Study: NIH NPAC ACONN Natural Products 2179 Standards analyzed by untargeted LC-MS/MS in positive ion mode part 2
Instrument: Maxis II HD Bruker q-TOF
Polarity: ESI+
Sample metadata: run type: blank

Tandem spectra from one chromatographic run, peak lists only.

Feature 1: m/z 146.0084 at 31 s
# S (>20%)
136.916 / 134.921 / 123.948 / 104.014 / 96.000 / 95.008 / 90.949 / 86.990 / 86.002 / 78.999 / 77.951
# M (5-20%)
103.999 / 98.989 / 72.935

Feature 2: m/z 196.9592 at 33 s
# S (>20%)
174.979 / 150.951 / 134.955 / 90.949 / 79.022 / 72.937
# M (5-20%)
168.962 / 157.005 / 154.976 / 152.968 / 125.000 / 122.970 / 106.994 / 87.938

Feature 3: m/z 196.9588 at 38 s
# S (>20%)
175.008 / 152.968 / 134.956 / 125.003 / 90.950 / 72.936
# M (5-20%)
186.937 / 168.927 / 159.006 / 139.955 / 126.965 / 119.932 / 117.943 / 109.968

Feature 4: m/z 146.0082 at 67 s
# S (>20%)
104.015 / 95.993 / 95.008 / 86.993 / 77.986 / 72.930 / 71.929
# M (5-20%)
130.016 / 118.991 / 108.942 / 106.976 / 97.941 / 90.949 / 86.006

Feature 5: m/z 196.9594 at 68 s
# S (>20%)
152.965 / 134.957
# M (5-20%)
188.949 / 181.938 / 174.980 / 161.107 / 152.928 / 150.952 / 143.012 / 125.964 / 120.939 / 101.951 / 79.020 / 73.933

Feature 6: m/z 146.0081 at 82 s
# S (>20%)
104.012 / 95.008 / 90.049 / 86.996 / 86.004
# M (5-20%)
134.917 / 124.992 / 123.962 / 90.942 / 85.938 / 77.986

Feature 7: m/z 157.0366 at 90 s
# S (>20%)
95.010 / 79.020
# M (5-20%)
104.014 / 97.008 / 95.998 / 86.003
# W (<5%)
86.993

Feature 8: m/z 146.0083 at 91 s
# S (>20%)
116.011 / 95.008
# M (5-20%)
130.961 / 118.903 / 116.911 / 104.014 / 99.004 / 97.000 / 95.996 / 88.917 / 87.990 / 86.993 / 77.986 / 76.996

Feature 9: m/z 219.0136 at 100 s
# S (>20%)
159.007 / 143.983 / 140.994
# M (5-20%)
219.012 / 152.964 / 138.951 / 134.957 / 125.972 / 99.003 / 97.009 / 90.950 / 79.023
# W (<5%)
196.955 / 96.997

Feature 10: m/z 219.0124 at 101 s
# S (>20%)
159.008 / 152.966 / 143.986 / 134.958 / 125.974 / 97.009 / 79.021
# M (5-20%)
219.009 / 178.945 / 150.952 / 142.974 / 138.950 / 135.962 / 84.961

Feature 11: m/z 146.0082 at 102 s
# S (>20%)
97.006 / 95.009
# M (5-20%)
136.963 / 124.014 / 116.914 / 109.967 / 104.016 / 103.982 / 96.001 / 86.992 / 86.971 / 86.004 / 78.015 / 77.987

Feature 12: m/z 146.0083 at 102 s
# S (>20%)
134.920 / 116.003 / 104.014 / 95.010 / 86.992
# M (5-20%)
116.983 / 108.960 / 95.998 / 91.057 / 90.950 / 89.943 / 77.989 / 76.996 / 72.936

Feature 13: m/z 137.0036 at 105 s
# S (>20%)
104.015 / 95.999 / 95.009 / 86.993 / 86.004 / 77.987
# M (5-20%)
117.999 / 116.912 / 116.006 / 109.998 / 100.991 / 97.002 / 87.978 / 75.084

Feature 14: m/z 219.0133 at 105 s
# S (>20%)
159.006 / 143.983 / 140.996
# M (5-20%)
219.016 / 201.000 / 175.151 / 159.051 / 157.010 / 152.967 / 141.987 / 140.969 / 134.958 / 99.005 / 97.009

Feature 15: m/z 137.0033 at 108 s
# S (>20%)
120.957 / 104.015 / 95.010 / 87.992 / 86.992
# M (5-20%)
105.002 / 95.979 / 95.110 / 89.036 / 86.071 / 86.017 / 86.003 / 79.017 / 76.991

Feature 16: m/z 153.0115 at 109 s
# S (>20%)
141.015 / 97.008 / 90.949 / 78.993
# M (5-20%)
150.951 / 142.993 / 141.986 / 140.979 / 115.018 / 101.013 / 100.938 / 90.978 / 88.945 / 79.019

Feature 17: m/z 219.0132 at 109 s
# S (>20%)
159.008 / 143.983
# M (5-20%)
200.996 / 177.019 / 168.963 / 157.011 / 152.967 / 150.952 / 141.990 / 140.999 / 134.956 / 99.003 / 90.947 / 78.997

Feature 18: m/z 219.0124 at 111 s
# S (>20%)
219.010 / 159.008 / 143.984 / 134.956
# M (5-20%)
201.000 / 186.930 / 143.927 / 140.997 / 135.967 / 120.987 / 99.005 / 96.968 / 90.984
# W (<5%)
78.999

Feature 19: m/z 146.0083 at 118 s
# S (>20%)
134.921 / 104.017 / 96.001 / 95.008 / 86.996 / 86.005
# M (5-20%)
141.943 / 125.009 / 107.000 / 106.982 / 97.006 / 92.946 / 88.951 / 78.014

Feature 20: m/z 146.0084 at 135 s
# S (>20%)
138.974 / 134.920 / 123.927 / 117.973 / 116.978 / 108.961 / 104.015 / 102.948 / 97.008 / 95.996 / 95.009 / 89.927 / 86.992 / 71.927

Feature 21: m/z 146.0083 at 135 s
# S (>20%)
136.895 / 125.963 / 125.011 / 118.903 / 104.018 / 98.991 / 97.005 / 95.998 / 95.009 / 90.948 / 86.989 / 76.999
# M (5-20%)
116.910 / 115.977

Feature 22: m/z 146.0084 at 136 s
# S (>20%)
124.982 / 116.981 / 116.909 / 104.013 / 95.997 / 95.008
# M (5-20%)
134.922 / 125.011 / 119.933 / 119.010 / 118.905 / 108.947 / 86.974 / 76.998

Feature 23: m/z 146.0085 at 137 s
# S (>20%)
116.909 / 116.006 / 104.015 / 95.994 / 95.010 / 88.969 / 86.992 / 86.002
# M (5-20%)
126.980 / 117.997 / 106.924 / 87.994 / 77.986 / 70.959

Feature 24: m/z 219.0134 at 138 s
# S (>20%)
159.008 / 143.984
# M (5-20%)
201.004 / 176.976 / 164.969 / 152.965 / 141.988 / 140.997 / 134.956 / 125.973 / 120.986 / 98.999 / 97.008 / 79.019

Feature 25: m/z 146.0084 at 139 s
# S (>20%)
136.928 / 134.918 / 125.962 / 116.980 / 116.914 / 104.014 / 95.998 / 95.009 / 87.949 / 86.990 / 86.004 / 70.955
# M (5-20%)
90.948 / 87.996

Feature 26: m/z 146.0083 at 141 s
# S (>20%)
134.920 / 116.008 / 104.020 / 95.998 / 95.009 / 86.993 / 86.005
# M (5-20%)
125.014 / 118.904 / 107.003 / 90.947 / 87.928 / 85.966 / 77.988

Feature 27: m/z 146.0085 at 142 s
# S (>20%)
95.999 / 95.010 / 86.994 / 86.003
# M (5-20%)
134.920 / 116.906 / 116.007 / 104.014 / 90.953 / 89.968 / 77.985 / 73.938 / 72.942 / 71.930

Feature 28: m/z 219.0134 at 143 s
# S (>20%)
159.008 / 143.986 / 134.957 / 127.005
# M (5-20%)
219.013 / 200.999 / 161.008 / 141.000 / 140.978 / 138.954 / 125.968 / 79.018 / 73.947 / 71.928

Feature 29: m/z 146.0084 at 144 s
# S (>20%)
116.010 / 104.015 / 95.999 / 95.010 / 86.993
# M (5-20%)
138.945 / 123.961 / 113.021 / 108.960 / 108.010 / 97.003 / 90.949 / 86.002 / 76.998

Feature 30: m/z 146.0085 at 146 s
# S (>20%)
116.008 / 104.013 / 100.938 / 98.008 / 95.997 / 95.009 / 87.905 / 86.994
# M (5-20%)
136.920 / 91.950 / 90.949 / 89.040 / 88.000 / 86.001

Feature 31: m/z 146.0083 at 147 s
# S (>20%)
134.919 / 126.977 / 116.011 / 106.993 / 104.016 / 99.005 / 95.998 / 95.009 / 90.002 / 87.931 / 86.993
# M (5-20%)
124.936 / 108.923 / 88.957

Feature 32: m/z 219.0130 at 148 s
# S (>20%)
159.008 / 143.984
# M (5-20%)
146.002 / 140.997 / 134.954 / 97.010
# W (<5%)
219.011 / 201.011 / 194.990 / 173.961 / 160.009 / 137.943

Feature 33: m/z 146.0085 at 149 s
# S (>20%)
104.013 / 95.009 / 86.003 / 77.986 / 76.987
# M (5-20%)
135.918 / 134.919 / 123.927 / 120.961 / 116.003 / 108.960 / 96.997 / 85.908 / 71.958

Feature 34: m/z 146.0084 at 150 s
# S (>20%)
95.997 / 95.008 / 87.996 / 86.992
# M (5-20%)
134.926 / 104.017 / 100.941 / 99.004 / 97.001 / 78.977 / 77.985 / 76.992 / 71.928 / 70.956

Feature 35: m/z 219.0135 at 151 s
# S (>20%)
159.008 / 143.983
# M (5-20%)
219.011 / 152.967 / 150.951 / 140.997 / 134.956 / 125.971
# W (<5%)
201.000 / 158.970 / 141.997 / 130.941 / 110.991 / 107.956

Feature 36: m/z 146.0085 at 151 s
# S (>20%)
142.987 / 134.919 / 116.907 / 106.979 / 104.014 / 98.966 / 95.008 / 90.939 / 88.921 / 86.991 / 86.006
# M (5-20%)
115.057 / 105.009 / 89.941

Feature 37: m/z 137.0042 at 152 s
# S (>20%)
104.016 / 95.999 / 95.010 / 86.992 / 86.001 / 77.986
# M (5-20%)
125.008 / 116.005 / 107.995 / 102.950 / 99.003 / 76.999
# W (<5%)
87.929 / 85.981

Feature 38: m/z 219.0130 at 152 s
# S (>20%)
159.009 / 143.986
# M (5-20%)
219.012 / 201.002 / 193.962 / 161.007 / 158.953 / 152.968 / 140.996 / 134.956 / 125.974 / 122.025 / 117.016 / 99.001

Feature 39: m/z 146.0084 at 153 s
# S (>20%)
104.014 / 95.997 / 95.033 / 95.010 / 86.992 / 86.004
# M (5-20%)
134.925 / 125.013 / 124.996 / 121.916 / 118.973 / 105.047 / 97.003 / 78.995

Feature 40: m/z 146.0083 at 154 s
# S (>20%)
125.011 / 116.006 / 104.012 / 95.010 / 90.949 / 86.993 / 86.005 / 81.994 / 72.933
# M (5-20%)
125.059 / 107.953 / 99.002 / 98.004 / 77.000

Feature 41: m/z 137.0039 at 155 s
# S (>20%)
104.014 / 95.999 / 95.009 / 86.991 / 86.001
# M (5-20%)
125.012 / 97.005 / 91.046 / 88.999 / 87.993 / 77.987 / 77.001 / 76.980
# W (<5%)
80.015

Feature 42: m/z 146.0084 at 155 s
# S (>20%)
104.012 / 95.010 / 86.994 / 85.999
# M (5-20%)
118.067 / 115.994 / 115.977 / 105.004 / 99.007 / 95.996 / 78.986 / 77.983 / 72.935 / 70.944

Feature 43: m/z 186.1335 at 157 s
# S (>20%)
107.051 / 99.061 / 79.020
# M (5-20%)
168.996 / 165.000 / 163.119 / 153.883 / 145.103 / 127.100 / 102.046 / 80.989 / 80.015 / 78.014 / 71.960

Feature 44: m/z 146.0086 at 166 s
# S (>20%)
104.011 / 95.998 / 95.010 / 86.994 / 85.999 / 77.988
# M (5-20%)
116.993 / 116.004 / 99.002 / 96.951 / 90.945 / 76.997 / 72.935

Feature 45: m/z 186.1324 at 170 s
# S (>20%)
79.020
# M (5-20%)
170.975 / 165.985 / 163.113 / 155.060 / 146.030 / 143.984 / 128.061 / 121.991 / 97.994 / 95.017 / 93.035 / 77.041 / 77.002

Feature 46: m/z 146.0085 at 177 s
# S (>20%)
116.005 / 95.012
# M (5-20%)
136.916 / 121.970 / 119.912 / 99.968 / 97.008 / 95.997 / 86.992 / 85.999
# W (<5%)
96.994 / 94.855

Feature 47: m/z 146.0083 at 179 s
# S (>20%)
116.007 / 104.013 / 95.999 / 95.009 / 86.992 / 86.973 / 86.005
# M (5-20%)
142.984 / 131.905 / 125.013 / 107.953 / 97.003 / 95.974 / 89.968

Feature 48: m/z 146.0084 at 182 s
# S (>20%)
104.013 / 96.001 / 95.009 / 90.948 / 86.998
# M (5-20%)
126.980 / 126.004 / 125.960 / 97.006 / 87.926 / 78.983 / 74.012

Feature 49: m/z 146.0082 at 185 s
# S (>20%)
104.015 / 95.997 / 95.009 / 86.993 / 77.988 / 71.006
# M (5-20%)
90.947 / 86.004 / 78.914

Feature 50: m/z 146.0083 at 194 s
# S (>20%)
132.952 / 125.011 / 121.966 / 117.006 / 104.014 / 99.005 / 95.995 / 95.012 / 94.987 / 88.952 / 86.880 / 77.982
# M (5-20%)
100.949

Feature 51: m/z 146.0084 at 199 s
# S (>20%)
116.008 / 96.004 / 95.011 / 86.992 / 86.002 / 77.001
# M (5-20%)
117.014 / 97.007 / 88.945 / 87.043 / 87.028 / 78.106 / 73.983 / 70.938

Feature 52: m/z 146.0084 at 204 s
# S (>20%)
104.017 / 96.984 / 95.998 / 95.010 / 94.991 / 87.925 / 86.994 / 86.003 / 77.988 / 72.936 / 71.928
# M (5-20%)
97.004 / 82.104

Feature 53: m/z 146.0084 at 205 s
# S (>20%)
134.922 / 129.048 / 125.011 / 116.005 / 106.071 / 95.008 / 91.044 / 86.974 / 86.003 / 77.989
# M (5-20%)
106.962

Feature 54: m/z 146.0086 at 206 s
# S (>20%)
135.923 / 133.951 / 132.938 / 116.005 / 104.014 / 101.000 / 86.991 / 72.937

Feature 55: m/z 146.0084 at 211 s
# S (>20%)
123.966 / 104.015 / 98.946 / 95.089 / 95.009 / 94.991 / 86.990 / 86.003 / 81.017
# M (5-20%)
116.913 / 90.945 / 87.929

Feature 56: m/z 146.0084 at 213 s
# S (>20%)
125.012 / 118.920 / 117.014 / 116.908 / 108.013 / 104.009 / 99.055 / 98.988 / 95.004 / 90.949 / 86.988 / 86.001
# M (5-20%)
88.914

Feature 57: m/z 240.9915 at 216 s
# S (>20%)
180.986 / 162.975 / 84.958
# M (5-20%)
198.996 / 150.960 / 134.978 / 116.010 / 102.972
# W (<5%)
204.927 / 182.886 / 167.105 / 138.996 / 120.979 / 91.052

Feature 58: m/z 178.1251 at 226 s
# S (>20%)
178.123 / 91.054
# M (5-20%)
119.051 / 106.014
# W (<5%)
121.016 / 96.006 / 95.048

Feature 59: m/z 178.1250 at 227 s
# S (>20%)
119.049 / 91.055
# M (5-20%)
178.126 / 155.952 / 97.004 / 77.996
# W (<5%)
139.954 / 115.059 / 92.054

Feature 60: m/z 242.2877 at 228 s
# S (>20%)
215.149 / 200.012 / 189.001 / 184.979 / 181.991 / 163.977 / 162.971 / 152.000 / 140.068 / 140.003 / 130.939 / 103.982 / 90.944 / 84.957
